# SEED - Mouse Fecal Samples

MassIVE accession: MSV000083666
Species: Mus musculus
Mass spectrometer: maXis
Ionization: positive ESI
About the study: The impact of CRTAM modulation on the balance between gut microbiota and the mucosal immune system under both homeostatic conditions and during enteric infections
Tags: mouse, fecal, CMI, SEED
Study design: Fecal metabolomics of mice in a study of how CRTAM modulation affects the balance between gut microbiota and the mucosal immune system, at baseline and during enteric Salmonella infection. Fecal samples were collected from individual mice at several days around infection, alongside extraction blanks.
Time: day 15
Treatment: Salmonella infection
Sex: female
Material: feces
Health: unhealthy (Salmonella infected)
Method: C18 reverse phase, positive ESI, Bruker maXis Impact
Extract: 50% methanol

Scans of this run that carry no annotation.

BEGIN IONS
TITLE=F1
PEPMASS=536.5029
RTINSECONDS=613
264.2669 100
282.2794 36
252.2682 22
265.2700 11
256.2639 7
200.9496 7
267.2668 7
311.2918 7
205.0810 5
253.2693 4
533.3780 4
283.2783 4
299.3026 4
518.4938 3
184.8861 3
193.0828 3
226.8745 3
534.4968 3
END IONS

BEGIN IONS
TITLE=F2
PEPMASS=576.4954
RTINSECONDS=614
576.4955 100
135.0032 7
573.5217 6
200.9541 6
281.2466 5
216.9216 5
158.9617 4
128.9521 4
184.8879 4
90.9717 4
END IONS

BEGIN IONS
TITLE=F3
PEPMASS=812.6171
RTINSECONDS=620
812.6218 100
216.9186 2
645.5359 2
264.2657 2
226.9521 1
218.9113 1
632.6320 1
200.9517 1
281.1273 1
123.0372 1
END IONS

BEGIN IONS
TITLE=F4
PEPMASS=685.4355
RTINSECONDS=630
685.4362 100
216.9213 31
226.9503 30
158.9614 19
218.9157 12
683.4493 12
90.9772 9
342.8729 6
200.9481 4
206.8904 4
END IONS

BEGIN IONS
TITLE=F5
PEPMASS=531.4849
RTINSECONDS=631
531.4848 100
158.9625 17
90.9748 14
226.9502 7
200.9511 5
529.3698 3
123.0404 2
190.9200 2
529.4557 1
181.0798 1
227.9503 1
529.3085 1
216.9191 1
END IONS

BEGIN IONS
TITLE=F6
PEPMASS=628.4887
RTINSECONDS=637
560.4996 100
561.5028 44
226.9481 9
158.9608 7
562.5067 7
218.9187 4
END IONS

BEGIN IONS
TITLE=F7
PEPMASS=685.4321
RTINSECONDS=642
685.4327 100
226.9505 22
216.9216 12
158.9614 8
218.9196 7
683.4350 6
683.5444 4
683.3387 3
352.8976 3
90.9780 3
264.2638 3
END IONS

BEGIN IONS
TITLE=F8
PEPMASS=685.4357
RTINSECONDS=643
685.4362 100
226.9489 22
216.9213 20
158.9619 13
666.6216 7
218.9152 7
683.4479 6
282.2801 5
283.2643 4
251.1194 4
352.8965 4
90.9763 3
283.2908 3
END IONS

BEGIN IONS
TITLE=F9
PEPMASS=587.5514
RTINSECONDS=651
587.5479 100
216.9226 10
158.9618 10
226.9498 7
566.5569 5
585.5322 5
90.9753 5
80.9474 3
584.5119 3
585.3296 3
585.4436 3
585.4932 3
252.8756 3
END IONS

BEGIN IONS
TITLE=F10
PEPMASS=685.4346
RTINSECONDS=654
685.4348 100
END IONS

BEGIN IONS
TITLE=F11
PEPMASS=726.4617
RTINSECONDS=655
685.4349 100
686.4391 48
687.4417 11
END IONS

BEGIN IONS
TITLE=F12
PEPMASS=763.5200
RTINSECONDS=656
101.0694 100
226.9493 51
216.9202 24
158.9618 20
706.6303 16
352.8928 9
420.8810 9
362.9248 8
102.0710 8
200.9504 8
707.6270 7
218.9169 5
430.9118 5
354.9014 4
761.5015 4
END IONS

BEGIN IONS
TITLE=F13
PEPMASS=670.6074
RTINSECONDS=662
670.6113 100
311.2930 24
312.2959 19
667.6409 17
226.9496 17
313.2985 12
200.9510 8
283.2630 7
123.0377 6
253.0991 6
216.9143 5
501.3311 4
251.1237 4
END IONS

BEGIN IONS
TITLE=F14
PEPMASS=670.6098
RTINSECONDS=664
670.6109 100
311.2928 19
312.2975 11
226.9491 6
237.1046 5
251.1225 4
668.6428 4
667.6446 4
181.0829 4
123.0400 3
137.0549 3
197.0762 3
667.3676 3
223.0900 3
216.9220 3
235.1243 3
END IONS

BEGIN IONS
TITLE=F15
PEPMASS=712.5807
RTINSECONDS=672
644.5936 100
645.5981 55
646.6038 11
226.9500 7
216.9231 4
90.9759 4
158.9619 3
END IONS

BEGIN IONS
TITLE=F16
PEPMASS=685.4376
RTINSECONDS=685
685.4338 100
226.9488 8
216.9191 5
158.9626 3
683.6349 3
218.9148 2
683.4368 2
123.0398 2
90.9755 2
265.0952 1
164.0774 1
267.1165 1
343.2217 1
409.1795 1
END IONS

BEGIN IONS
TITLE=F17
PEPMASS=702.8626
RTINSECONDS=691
226.9495 100
158.9622 29
362.9232 24
294.9370 10
90.9754 7
200.9485 4
END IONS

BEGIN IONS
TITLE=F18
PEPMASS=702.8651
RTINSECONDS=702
226.9502 100
158.9620 26
362.9244 17
294.9344 6
430.9138 6
90.9745 5
634.5790 4
END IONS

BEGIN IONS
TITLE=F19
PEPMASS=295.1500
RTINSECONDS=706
90.9749 100
158.9595 33
237.1080 26
179.0670 19
226.9482 9
195.0969 8
153.0465 6
295.1527 5
END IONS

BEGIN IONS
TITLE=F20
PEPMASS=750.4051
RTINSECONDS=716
709.3798 100
711.3793 52
710.3829 45
712.3842 15
226.9496 9
158.9624 5
690.6320 4
END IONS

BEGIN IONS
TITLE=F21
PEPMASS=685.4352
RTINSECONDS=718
685.4371 100
216.9207 8
226.9515 6
683.6345 3
237.1070 3
158.9593 3
683.4341 3
683.3668 3
251.0847 2
END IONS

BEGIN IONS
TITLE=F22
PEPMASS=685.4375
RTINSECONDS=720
685.4346 100
226.9505 13
216.9223 7
683.6371 5
683.4503 3
282.2733 2
218.9219 2
158.9608 2
END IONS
